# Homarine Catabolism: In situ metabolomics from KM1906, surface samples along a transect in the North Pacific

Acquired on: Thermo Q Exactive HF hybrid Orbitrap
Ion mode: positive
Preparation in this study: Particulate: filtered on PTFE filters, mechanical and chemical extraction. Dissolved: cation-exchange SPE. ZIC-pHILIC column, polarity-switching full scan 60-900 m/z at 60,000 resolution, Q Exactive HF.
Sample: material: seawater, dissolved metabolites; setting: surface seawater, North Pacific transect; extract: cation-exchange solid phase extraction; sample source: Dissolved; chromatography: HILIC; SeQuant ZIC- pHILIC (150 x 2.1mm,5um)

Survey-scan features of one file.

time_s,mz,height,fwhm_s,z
792,278.995,1.4e4,23,-
793,230.248,1.7e4,144,-
794,107.061,1.6e4,15,-
794,198.965,1.6e4,10,-
795,475.893,3.2e4,90,-
795,202.144,1.9e4,58,-
795,124.041,1.7e4,11,-
796,186.944,2.1e4,87,-
796,596.879,1.8e4,32,-
796,244.946,1.7e4,25,-
796,369.135,1.7e4,31,-
797,395.920,4.3e4,88,-
797,77.039,3.0e4,19,-
797,124.041,1.8e4,22,-
798,382.877,7.5e4,64,-
798,422.869,4.8e4,64,-
798,404.859,1.9e4,37,-
798,574.853,1.7e4,17,-
798,122.060,1.5e4,18,-
799,401.887,6.0e4,90,-
799,477.869,2.3e4,50,-
799,274.894,2.1e4,55,-
799,381.880,1.9e4,75,-
799,468.942,1.8e4,49,-
799,195.088,1.8e4,53,-
800,106.972,2.2e4,7,-
800,101.079,1.6e4,10,-
800,380.859,1.5e4,11,-
801,166.064,2.1e4,65,-
801,176.093,1.8e4,52,-
801,130.061,1.4e4,13,-
801,203.956,4.4e4,68,-
801,479.864,3.1e4,29,-
801,547.916,1.9e4,47,-
801,383.876,1.9e4,79,-
801,452.881,1.6e4,13,-
802,136.950,2.7e4,89,-
802,218.009,2.2e4,21,-
802,296.918,2.1e4,53,-
802,244.933,1.8e4,52,-
803,81.070,1.7e4,25,-
804,200.982,5.2e4,20,-
805,222.964,3.7e4,24,-
806,152.128,1.6e4,33,-
807,600.849,1.9e4,34,-
807,158.118,1.5e4,7,-
807,228.105,1.4e4,33,-
808,402.884,4.3e4,65,-
809,89.060,1.6e4,16,-
810,354.051,1.7e4,8,-
810,105.070,1.5e4,38,-
811,578.867,2.2e4,57,-
812,460.854,1.8e4,81,-
812,369.135,1.7e4,48,-
813,85.051,3.4e4,23,-
813,582.839,2.3e4,57,-
813,107.061,2.0e4,26,-
813,144.081,1.8e4,34,-
813,360.181,1.5e4,8,-
813,70.041,1.5e4,26,-
814,78.956,3.1e4,98,-
814,113.046,1.8e4,19,-
814,152.128,1.5e4,82,-
814,136.112,1.5e4,15,-
814,134.097,1.5e4,11,-
814,522.872,1.5e4,7,-
815,416.862,1.9e4,63,-
815,86.097,1.9e4,58,-
815,127.087,1.7e4,60,-
815,123.081,1.5e4,26,-
815,553.871,1.4e4,46,-
815,136.076,1.4e4,34,-
816,398.913,3.4e4,51,-
816,457.880,2.6e4,61,-
816,87.045,1.5e4,22,-
816,96.056,4.2e4,21,-
816,476.891,2.1e4,90,-
816,482.836,2.1e4,60,-
816,158.117,1.5e4,15,-
817,77.039,3.5e4,8,-
820,179.064,1.5e4,20,-
820,115.087,1.5e4,19,-
820,130.061,1.5e4,25,-
822,124.041,2.0e4,11,-
822,147.080,1.6e4,46,-
822,66.035,1.5e4,85,-
822,316.954,1.5e4,8,-
823,234.133,2.1e4,92,-
823,136.062,2.1e4,192,-
823,108.045,1.5e4,29,-
823,192.138,1.4e4,25,-
824,314.147,1.8e4,143,-
825,124.097,1.5e4,12,-
826,77.039,2.8e4,6,-
827,364.935,1.9e4,11,-
827,116.082,1.5e4,52,-
828,268.947,7.2e4,16,-
828,470.940,5.4e4,15,-
828,286.957,2.9e4,18,-
828,262.938,2.1e4,15,-
828,321.967,2.1e4,18,-
828,642.874,1.9e4,20,-
828,315.301,1.5e4,15,-
828,229.199,1.5e4,22,-
829,318.939,5.0e4,30,-
829,220.925,4.5e4,63,-
829,390.964,3.5e4,72,-
829,524.904,3.4e4,19,-
829,309.973,2.8e4,14,-
829,465.985,1.7e4,7,-
829,358.201,1.6e4,32,-
829,362.993,1.4e4,7,-
830,308.939,3.4e4,19,-
830,112.095,1.7e4,55,-
830,329.018,1.7e4,12,-
830,124.041,1.7e4,8,-
830,319.107,1.6e4,12,-
830,170.154,1.6e4,46,-
830,602.881,3.1e4,12,-
830,364.027,3.1e4,16,-
830,270.041,2.6e4,17,-
830,317.942,1.8e4,9,-
830,172.097,1.6e4,20,-
830,130.065,1.6e4,15,-
831,313.983,3.1e4,44,-
831,542.915,3.0e4,17,-
831,500.890,2.3e4,62,-
831,135.067,1.5e4,16,-
831,274.932,1.5e4,21,-
832,111.044,1.7e4,28,-
833,60.058,5.5e4,35,-
833,195.122,1.6e4,44,-
833,155.118,1.5e4,18,-
834,120.972,2.1e4,39,-
834,387.938,1.5e4,19,-
834,124.041,1.5e4,4,-
834,316.188,1.5e4,12,-
834,447.347,1.5e4,11,-
835,356.279,1.7e4,19,-
835,149.117,1.6e4,53,-
835,396.395,1.6e4,66,-
835,368.098,1.5e4,37,-
836,210.196,2.1e4,32,-
836,156.991,2.0e4,24,-
836,504.861,1.6e4,16,-
837,122.060,1.9e4,32,-
837,416.862,1.8e4,22,-
837,249.184,1.5e4,7,-
838,522.872,2.2e4,29,-
838,393.958,2.0e4,35,-
838,212.165,1.7e4,56,-
838,340.348,1.5e4,63,-
839,596.878,1.6e4,20,-
839,111.117,1.4e4,29,-
840,304.899,3.1e4,87,-
840,392.960,2.9e4,92,-
840,468.942,2.3e4,11,-
840,230.175,1.6e4,63,-
841,518.901,1.9e4,53,-
841,502.881,1.8e4,10,-
841,117.102,1.7e4,111,-
841,660.816,1.4e4,15,-
842,142.948,4.1e4,58,-
843,469.938,6.1e4,93,-
843,164.930,2.0e4,66,-
843,244.933,2.0e4,20,-
843,435.951,1.9e4,86,-
843,214.984,1.8e4,23,-
843,404.859,1.5e4,13,-
844,156.948,4.4e4,10,-
844,123.081,1.6e4,25,-
844,230.916,1.5e4,13,-
844,127.112,1.5e4,11,-
844,227.200,1.4e4,23,-
845,547.916,1.9e4,34,-
845,196.941,1.8e4,8,-
845,600.849,1.7e4,17,-
845,195.138,1.6e4,16,-
845,134.967,6.9e4,10,-
846,456.883,3.6e4,34,-
846,520.837,2.6e4,7,-
846,295.973,2.2e4,42,-
847,185.117,2.0e4,18,-
847,208.934,2.0e4,33,-
847,183.160,1.7e4,33,-
848,378.905,5.3e4,13,-
848,300.928,3.6e4,17,-
848,338.885,2.4e4,9,-
848,442.860,2.1e4,8,-
848,354.051,2.0e4,40,-
849,420.878,4.4e4,10,-
849,180.894,2.7e4,9,-
849,224.979,2.0e4,10,-
849,202.180,1.5e4,60,-
850,498.855,6.0e4,10,1
850,204.913,5.5e4,9,-
850,240.956,4.1e4,11,-
850,342.900,2.9e4,9,-
850,184.949,2.9e4,11,-
850,451.928,1.7e4,22,-
